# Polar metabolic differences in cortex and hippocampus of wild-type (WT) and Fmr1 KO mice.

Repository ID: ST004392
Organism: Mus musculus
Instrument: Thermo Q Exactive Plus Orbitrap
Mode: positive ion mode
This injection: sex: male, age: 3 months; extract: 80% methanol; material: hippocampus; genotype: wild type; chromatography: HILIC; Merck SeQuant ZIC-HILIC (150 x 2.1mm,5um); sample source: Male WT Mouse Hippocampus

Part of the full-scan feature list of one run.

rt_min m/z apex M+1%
0.15 208.133 4.2e4 -
0.15 214.216 3.9e4 -
0.15 250.093 3.3e4 -
0.15 154.097 2.9e4 -
0.15 154.065 2.8e4 -
0.17 98.072 1.3e5 -
0.17 232.040 9.9e4 -
0.17 127.123 9.2e4 -
0.17 206.025 8.4e4 -
0.17 164.093 3.0e4 -
0.17 213.123 2.9e4 -
0.17 178.086 2.6e4 -
0.17 152.118 2.3e4 -
0.20 383.330 2.2e4 -
0.22 92.037 4.4e5 -
0.24 281.247 2.2e4 -
0.27 214.180 3.1e4 -
0.27 290.269 3.0e4 -
0.27 135.117 2.5e4 -
0.27 240.170 2.4e4 -
0.27 204.138 2.1e4 -
0.32 134.118 2.7e4 -
0.32 143.040 2.3e4 -
0.34 179.107 1.8e4 -
0.39 411.094 2.2e5 -
0.39 369.084 2.1e5 -
0.39 327.073 1.4e5 -
0.39 170.060 3.5e4 -
0.39 332.185 2.5e4 -
0.39 93.070 2.4e4 -
0.39 200.128 2.1e4 -
0.39 235.169 2.1e4 -
0.41 399.250 3.4e4 -
0.41 196.133 2.6e4 -
0.41 209.190 2.5e4 -
0.41 211.144 2.3e4 -
0.44 536.165 3.0e4 -
0.44 164.115 2.5e4 -
0.44 242.158 2.0e4 -
0.46 103.956 5.9e5 -
